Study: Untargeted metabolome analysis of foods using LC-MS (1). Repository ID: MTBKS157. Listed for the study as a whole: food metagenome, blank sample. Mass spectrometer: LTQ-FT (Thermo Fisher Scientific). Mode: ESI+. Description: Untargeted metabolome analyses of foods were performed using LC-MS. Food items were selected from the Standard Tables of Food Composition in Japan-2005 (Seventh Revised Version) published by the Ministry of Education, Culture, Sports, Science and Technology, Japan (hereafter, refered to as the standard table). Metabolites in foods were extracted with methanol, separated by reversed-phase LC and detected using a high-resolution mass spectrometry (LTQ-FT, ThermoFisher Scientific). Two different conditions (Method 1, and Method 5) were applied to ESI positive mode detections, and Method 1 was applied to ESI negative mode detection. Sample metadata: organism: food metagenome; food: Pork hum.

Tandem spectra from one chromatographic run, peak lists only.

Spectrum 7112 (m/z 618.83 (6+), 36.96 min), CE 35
218.92:1 582.70:61 583.46:3 679.57:2 691.25:1 695.76:1 698.98:100 700.26:2 701.33:1 1732.20:1 1917.49:2 1932.61:3 1943.77:3 1952.24:1 1954.67:2 1965.89:1 1967.25:1 1973.70:1 1981.85:5 1983.61:8 1984.88:11 1989.28:2 1992.25:2 1996.89:1 1998.16:1

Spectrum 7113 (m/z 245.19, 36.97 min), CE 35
85.91:100 131.98:13 185.09:1 199.06:25 216.35:3 227.11:29

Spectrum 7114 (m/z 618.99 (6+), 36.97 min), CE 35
219.12:1 582.72:75 583.72:4 584.76:1 679.48:2 695.26:2 699.05:100 788.27:1 1905.73:3 1928.35:2 1930.07:2 1979.04:3 1985.32:2 1988.52:4 1989.58:1 1990.84:3 1992.58:4 1993.75:2 1996.08:2 1997.14:8 1998.11:1

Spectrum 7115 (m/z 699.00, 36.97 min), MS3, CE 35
226.01:4 354.19:5 408.33:6 448.00:15 465.47:25 482.48:10 491.90:5 539.32:10 547.84:10 556.25:33 557.03:21 563.03:10 565.07:100 565.97:7 591.64:27 593.23:6 603.29:5 603.93:10 611.37:8 612.38:6 623.74:10 648.16:5 650.08:8 657.05:10 661.50:7 664.66:5 667.68:7 669.24:10 673.08:19 676.08:19 678.55:6 679.78:7 684.13:35 684.86:16 688.43:10 689.05:16

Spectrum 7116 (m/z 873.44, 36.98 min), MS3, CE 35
457.12:35 457.94:14 465.46:94 511.94:49 523.16:20 547.73:42 556.68:61 565.06:77 716.99:34 740.73:26 749.81:32 770.78:26 781.85:38 782.82:40 787.42:15 788.56:57 794.63:30 796.58:35 799.89:28 805.25:36 806.22:32 811.76:86 821.70:69 822.39:50 826.25:58 830.43:14 835.88:45 837.48:45 840.47:61 845.13:100 848.93:23 849.88:16 854.42:68 860.26:70 862.44:22 864.67:57

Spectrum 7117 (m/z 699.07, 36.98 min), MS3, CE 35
258.25:4 371.20:6 399.62:6 425.95:7 441.42:4 457.19:4 465.39:22 470.44:4 483.10:4 498.84:7 534.68:4 539.47:4 556.31:33 557.44:13 565.03:100 566.46:10 609.33:7 611.67:14 612.45:10 634.47:5 642.01:8 656.21:15 661.11:9 661.81:5 664.81:7 665.59:9 669.17:15 672.45:17 673.07:5 676.27:20 681.32:11 683.61:5 684.85:11 686.11:13 688.11:10 688.76:19

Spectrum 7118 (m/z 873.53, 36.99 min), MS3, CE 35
424.20:12 456.40:11 457.09:12 465.41:28 470.59:10 547.48:32 556.28:9 564.94:13 576.28:15 580.00:15 593.41:17 611.54:11 711.16:19 716.85:20 718.84:9 787.99:49 788.99:33 799.18:15 800.37:35 811.53:19 814.11:10 821.83:29 825.77:40 826.44:32 835.01:61 840.66:69 845.14:100 847.57:18 848.50:11 849.27:34 854.37:41 854.99:9 860.66:50 861.37:19 864.59:61 868.08:17

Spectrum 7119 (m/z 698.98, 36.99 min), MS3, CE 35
242.13:4 284.09:5 358.81:5 396.27:5 457.12:17 465.46:33 547.48:7 556.40:30 557.05:10 562.82:10 565.12:100 566.04:30 576.29:5 593.46:5 595.34:5 597.49:15 604.19:5 613.91:6 615.92:5 623.21:6 640.97:9 648.32:8 652.39:11 657.57:4 660.04:4 661.11:23 664.33:15 667.61:8 669.40:18 672.65:91 676.08:35 676.71:14 678.15:8 683.41:36 685.22:9 688.61:44

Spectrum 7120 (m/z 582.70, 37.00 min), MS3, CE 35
225.99:7 283.81:7 313.27:12 330.16:5 387.18:6 389.27:5 402.23:6 410.08:14 424.37:7 441.14:12 462.75:6 463.41:5 465.46:6 477.22:8 491.37:7 493.96:13 511.24:9 512.41:43 521.46:8 526.85:7 527.79:10 528.49:6 530.82:86 533.41:5 534.46:5 538.02:6 539.64:16 547.96:12 549.17:5 550.83:5 555.31:12 556.30:17 563.86:11 565.14:100 565.87:10 567.46:22

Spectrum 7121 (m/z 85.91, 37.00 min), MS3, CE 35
52.84:54 68.96:100

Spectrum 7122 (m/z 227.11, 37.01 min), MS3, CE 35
181.05:7 199.10:100

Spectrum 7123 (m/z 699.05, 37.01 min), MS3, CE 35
314.68:5 327.21:3 456.78:8 457.89:3 465.47:16 466.84:5 482.81:6 501.18:5 509.44:3 512.13:10 513.07:7 526.42:3 540.12:5 541.17:7 547.66:5 556.52:33 565.11:100 566.02:3 604.97:5 608.77:7 612.38:5 622.76:3 652.54:3 656.50:10 660.97:21 664.27:23 664.94:19 665.72:4 667.79:5 668.75:8 670.08:3 672.53:7 675.89:4 684.59:10 688.71:13 691.70:4

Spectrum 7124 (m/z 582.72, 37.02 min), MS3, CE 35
219.47:14 297.31:11 330.37:7 337.10:13 424.28:4 441.51:8 446.22:17 447.05:6 448.57:64 465.48:16 466.50:12 469.01:6 482.77:6 490.14:20 491.73:9 492.42:18 493.90:23 495.42:27 497.23:21 498.82:12 505.23:5 512.34:49 513.49:8 523.29:8 531.02:100 533.46:11 538.05:5 539.28:4 541.30:29 552.05:29 555.60:31 562.19:6 563.76:15 565.06:67 566.13:6 569.35:28

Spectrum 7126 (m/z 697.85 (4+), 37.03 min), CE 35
487.32:4 496.48:13 551.35:5 594.45:13 635.60:17 640.28:4 651.54:4 657.39:4 661.41:3 663.77:100 664.80:5 665.78:4 668.34:21 675.65:9 678.14:3 684.83:4 688.84:4 752.31:5 781.55:4 824.15:11 826.05:5 847.05:31 853.12:19 890.79:38 991.44:5 1926.90:4 1941.89:6 1945.74:9 1954.13:13 1957.63:6 1976.24:6 1977.37:4 1980.82:7 1983.12:6 1985.47:38 1990.69:88

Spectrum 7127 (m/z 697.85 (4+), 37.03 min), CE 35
487.32:3 496.51:12 594.35:8 617.89:3 626.84:2 635.64:18 640.20:9 655.20:2 659.34:2 663.88:100 668.33:21 675.67:6 676.36:2 678.37:3 684.83:9 689.00:5 689.72:3 752.36:6 824.29:5 826.23:5 847.18:32 847.98:4 853.20:16 884.75:2 890.74:31 891.64:12 1891.21:10 1934.05:2 1941.50:3 1959.19:3 1968.60:2 1973.83:2 1980.87:3 1996.04:4 1998.10:17 1999.62:3

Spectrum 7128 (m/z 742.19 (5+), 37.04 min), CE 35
564.99:3 695.20:3 695.83:5 698.97:100 699.93:3 716.29:1 728.75:1 788.05:2 834.86:3 849.07:2 849.69:1 860.56:2 869.08:5 873.47:60 874.71:1 1924.49:2 1933.56:1 1941.67:3 1964.27:3 1967.36:2 1969.99:3 1992.95:4 1995.91:4 1999.02:4 1999.81:2

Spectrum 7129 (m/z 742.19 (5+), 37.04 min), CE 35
564.87:2 565.70:1 666.22:1 695.77:7 699.03:100 700.00:5 704.78:1 728.43:1 788.33:1 849.09:3 849.78:2 860.88:3 868.88:3 869.56:2 873.54:57 874.49:1 1774.63:1 1877.96:2 1892.60:2 1893.70:1 1911.53:2 1940.19:2 1942.45:7 1957.05:5 1958.54:1 1961.64:6 1967.27:2 1969.44:5 1971.29:2 1972.30:4 1976.46:1 1977.59:2 1979.66:1 1980.91:1 1981.76:5 1992.72:2

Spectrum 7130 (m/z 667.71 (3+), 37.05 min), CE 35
515.47:19 516.47:25 557.15:11 566.09:68 613.40:14 619.44:16 622.56:100 625.06:14 644.52:26 654.45:18 656.44:44 744.37:22 758.46:61 759.48:21 770.48:9 801.31:14 802.52:11 857.57:13 871.63:69 872.73:14 880.90:32 914.05:24 914.72:9 970.64:12 1099.77:14 1891.85:9 1919.49:16 1945.40:14 1948.34:43 1952.98:70 1956.36:19 1965.76:15 1970.30:23 1974.45:13 1979.14:11 1988.27:22

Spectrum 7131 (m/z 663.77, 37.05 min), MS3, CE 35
198.14:3 334.71:2 345.06:2 411.82:2 413.22:1 416.38:2 427.73:2 438.01:4 457.22:3 551.43:12 558.09:5 562.51:1 564.11:6 577.93:11 581.78:5 585.31:2 586.33:5 594.06:6 599.92:7 602.12:2 604.68:10 607.07:10 610.34:1 613.89:2 626.79:2 630.94:6 631.86:13 634.75:7 635.47:100 637.42:5 638.25:2 640.38:3 644.47:2 650.42:19 652.61:12 654.65:2

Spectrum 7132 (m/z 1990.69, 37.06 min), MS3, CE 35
833.08:8 1775.55:13 1818.22:7 1820.63:8 1832.20:14 1855.58:9 1881.61:14 1905.84:18 1906.73:11 1913.33:11 1916.05:73 1918.17:11 1918.77:8 1920.18:100 1924.75:23 1928.50:40 1931.63:15 1933.65:8 1939.93:10 1941.72:10 1943.47:18 1946.14:7 1951.10:8 1952.29:20 1957.16:78 1958.54:29 1961.69:20 1964.50:7 1965.50:42 1967.44:57 1968.77:15 1976.42:28 1978.69:12 1980.82:33 1985.67:72 1988.92:57

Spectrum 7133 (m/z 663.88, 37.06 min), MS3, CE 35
198.26:1 318.11:1 439.07:1 499.55:4 535.13:2 551.38:7 560.47:2 566.49:5 594.51:5 597.15:3 600.17:7 609.31:6 611.04:2 619.80:1 620.65:2 622.89:2 623.49:4 624.42:1 626.77:2 628.21:3 631.21:14 632.07:4 634.59:8 635.62:100 636.26:1 637.13:5 648.44:2 652.36:12 653.19:2 655.44:1

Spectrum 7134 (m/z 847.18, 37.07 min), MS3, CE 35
240.94:3 326.26:10 382.05:4 448.13:2 448.77:5 514.10:11 533.81:9 542.74:3 560.85:12 673.51:4 690.51:3 707.68:8 711.40:4 715.73:3 722.20:6 726.93:18 744.95:14 745.57:3 752.13:9 755.02:7 759.42:3 760.10:4 785.23:3 786.50:11 791.05:27 792.32:8 798.10:11 799.17:3 811.22:7 818.15:14 821.22:9 823.65:5 826.46:13 829.81:2 832.48:100 837.79:2

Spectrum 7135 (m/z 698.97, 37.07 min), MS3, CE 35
242.47:3 366.96:3 413.40:4 465.60:18 482.64:14 484.45:9 491.47:3 493.15:6 503.04:5 512.29:6 527.59:13 534.14:4 552.48:6 555.83:19 556.46:21 557.39:10 565.07:70 565.86:7 584.53:6 595.69:5 602.01:4 604.04:5 608.97:16 613.72:17 617.48:5 624.10:25 641.20:9 656.52:5 657.73:11 661.20:41 664.57:24 672.78:29 676.27:13 684.40:45 686.74:7 688.52:100

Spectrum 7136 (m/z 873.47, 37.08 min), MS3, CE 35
334.46:7 361.79:14 408.34:11 425.88:10 456.85:9 465.23:28 465.96:13 520.61:8 547.53:6 556.36:26 565.47:25 606.72:8 701.03:14 704.32:11 713.50:11 719.40:6 722.82:11 740.53:25 741.52:8 757.46:6 788.03:12 798.83:18 803.99:9 811.67:40 813.23:29 826.25:100 830.15:14 831.80:9 833.49:5 840.60:51 845.04:66 847.12:15 849.08:75 854.31:46 858.60:7 860.60:18

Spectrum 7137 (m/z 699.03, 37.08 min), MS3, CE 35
241.67:3 312.88:3 371.09:4 383.52:3 465.99:8 473.57:3 478.15:3 482.52:2 490.19:6 498.40:4 513.75:4 522.11:7 552.41:5 556.67:31 565.01:100 569.27:3 574.43:2 578.97:8 583.53:3 584.45:8 597.38:3 604.63:9 611.53:4 625.77:3 634.64:11 655.04:9 656.59:4 657.39:4 661.14:38 664.52:35 665.14:5 671.94:6 676.44:34 684.06:19 688.81:14 689.44:3

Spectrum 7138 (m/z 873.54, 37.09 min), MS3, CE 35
406.20:45 457.15:30 465.30:21 466.02:70 512.41:18 520.27:19 521.37:19 539.84:16 556.37:58 565.07:72 597.36:15 687.60:16 716.88:59 718.75:84 722.52:25 741.56:15 749.98:84 788.34:65 789.03:63 812.25:61 814.78:15 819.00:19 826.16:35 830.78:40 831.56:37 835.53:24 838.47:32 840.11:36 840.95:19 845.13:100 854.41:48 855.36:23 858.52:36 860.24:35 861.16:28 862.17:66

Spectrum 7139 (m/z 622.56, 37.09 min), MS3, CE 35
269.67:2 355.40:12 356.34:2 357.27:3 437.27:8 445.31:5 452.18:14 454.25:11 454.93:2 494.76:11 499.87:8 528.36:2 547.71:2 550.71:4 556.89:11 564.36:8 565.97:68 572.77:8 573.46:15 574.35:20 588.14:5 591.21:4 599.82:26 600.52:15 605.14:100 608.63:34 613.62:34 614.27:2

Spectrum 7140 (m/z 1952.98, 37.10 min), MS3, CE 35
1655.59:2 1803.54:2 1809.91:3 1814.38:3 1835.47:4 1857.36:1 1861.46:13 1873.94:2 1881.28:3 1890.89:12 1892.36:3 1895.88:11 1899.47:1 1903.69:5 1906.82:1 1907.90:5 1909.14:8 1911.59:1 1913.59:43 1915.76:19 1920.34:13 1921.89:1 1924.53:100 1925.24:2 1926.40:2 1928.55:3 1929.48:4 1932.28:10 1933.71:6 1936.93:33 1937.66:9 1942.23:6 1945.14:8 1946.69:1 1948.57:40 1950.87:63

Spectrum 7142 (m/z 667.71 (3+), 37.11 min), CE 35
515.52:26 516.39:33 552.26:16 557.39:18 565.86:45 566.56:33 613.68:21 619.36:67 622.64:100 623.56:14 644.54:21 645.71:15 654.53:15 655.87:14 656.93:45 744.18:27 758.54:79 759.56:18 766.45:14 871.55:67 872.57:33 879.72:42 880.79:46 914.38:36 970.63:16 1099.75:16 1884.38:15 1938.60:14 1948.98:22 1954.08:15 1957.65:30 1961.63:17 1970.40:57 1976.45:17 1978.29:22 1990.18:52

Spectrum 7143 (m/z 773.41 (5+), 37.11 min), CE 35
611.69:10 628.54:10 719.24:20 727.66:10 731.43:11 732.44:10 733.18:15 733.93:13 752.23:21 753.28:10 757.82:12 759.26:14 761.04:10 882.85:12 883.63:18 887.68:32 892.04:12 904.74:11 911.71:44 913.97:11 915.71:10 920.77:17 935.53:17 940.03:100 958.69:38 959.39:15 971.13:20 995.37:10 1043.73:18 1081.52:33 1904.92:21 1955.20:40 1968.12:11 1970.05:17 1987.74:17 1991.28:11

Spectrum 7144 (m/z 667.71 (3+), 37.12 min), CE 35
566.08:77 608.63:16 613.30:21 619.34:67 622.70:100 633.49:17 644.53:17 654.29:32 656.36:51 677.52:15 744.42:15 758.43:78 759.49:14 871.61:84 872.72:17 879.47:20 880.29:50 881.14:24 914.43:20 928.37:25 970.73:17 1642.60:44 1782.56:15 1892.61:27 1908.30:21 1914.71:23 1929.19:15 1940.79:17 1945.03:36 1958.56:29 1971.54:17 1978.59:24 1994.20:87 1995.03:29 1996.15:17 1998.70:20

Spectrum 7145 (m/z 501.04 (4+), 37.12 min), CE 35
288.32:23 371.27:18 379.72:13 401.33:22 415.39:26 453.60:32 464.88:94 488.19:26 490.53:17 492.54:26 515.39:27 516.65:66 528.77:18 534.59:30 565.89:100 566.62:68 572.20:43 587.00:70 619.48:52 622.71:71 679.63:61 741.53:13 744.30:19 758.42:14 792.43:15 800.99:24 801.69:16 1848.03:23 1909.67:63 1919.10:19 1920.70:82 1947.29:23 1962.88:25 1983.43:25 1990.19:80 1990.89:40

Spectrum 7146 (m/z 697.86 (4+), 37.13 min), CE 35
487.37:6 496.37:8 594.16:13 626.70:6 635.60:18 640.05:12 649.41:9 656.62:5 663.82:100 664.97:5 668.32:16 675.83:6 685.26:7 752.36:8 823.80:7 847.03:25 852.99:17 865.60:5 890.85:39 1919.13:8 1938.80:5 1945.43:20 1946.05:5 1949.74:13 1951.38:6 1955.40:5 1958.69:18 1978.27:5 1978.94:7 1979.59:15 1983.04:6 1985.87:8 1988.36:5 1992.78:10 1994.75:20 1997.90:17

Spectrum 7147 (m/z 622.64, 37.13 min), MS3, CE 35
226.10:17 236.24:9 299.31:2 355.18:8 357.37:9 373.36:12 406.92:36 428.45:11 436.39:2 446.53:4 450.60:7 454.49:17 455.30:8 465.27:10 524.42:10 534.42:38 537.76:11 540.00:16 547.34:7 550.07:15 552.34:16 564.41:15 566.08:9 567.54:24 572.73:40 586.13:38 591.85:10 595.87:49 600.09:28 604.86:43 605.95:14 609.36:18 613.92:100 614.56:21

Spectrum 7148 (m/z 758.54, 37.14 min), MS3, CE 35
270.77:7 286.29:3 317.16:9 401.43:13 406.39:10 445.46:10 454.11:12 480.02:11 498.27:6 515.58:50 585.48:5 723.49:34 740.33:7 741.24:100 742.63:6

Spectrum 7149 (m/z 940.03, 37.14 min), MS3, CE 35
357.51:6 410.23:18 497.21:6 543.28:7 551.63:3 599.30:6 635.30:12 661.45:18 815.67:100 819.74:43 865.85:73 867.36:31 883.81:27 894.31:5 898.04:24 918.16:59

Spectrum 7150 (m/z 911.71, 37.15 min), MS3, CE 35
263.73:29 402.70:52 515.36:51 770.51:34 771.27:100

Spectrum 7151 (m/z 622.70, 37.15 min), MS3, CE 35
185.03:22 213.38:23 355.10:47 422.11:16 453.96:43 492.93:27 516.98:27 546.83:57 556.11:51 565.85:61 566.46:100 580.00:18 599.97:21 608.78:26 614.52:21

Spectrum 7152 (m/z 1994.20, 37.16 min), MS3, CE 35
1784.66:5 1786.54:2 1846.93:5 1854.77:7 1855.87:4 1863.00:6 1883.79:7 1902.95:4 1904.45:2 1905.92:2 1909.61:16 1919.66:2 1924.81:4 1932.09:3 1945.50:21 1946.32:2 1947.93:100 1949.26:27 1952.47:2 1954.65:3 1956.66:27 1957.96:8 1959.05:16 1960.41:3 1968.52:9 1973.54:26 1975.34:2 1976.79:35 1977.70:3 1979.33:3 1985.81:36 1987.59:49 1990.45:12 1991.90:2 1992.70:3 1994.32:15

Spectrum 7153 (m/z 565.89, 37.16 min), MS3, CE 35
179.07:7 266.16:6 355.45:6 378.99:27 408.38:12 427.37:11 437.44:9 451.91:32 454.11:16 468.53:11 492.37:44 495.38:22 507.66:59 509.38:31 511.31:12 522.30:21 534.90:41 548.22:31 549.08:34 551.91:51 557.35:100 558.02:28
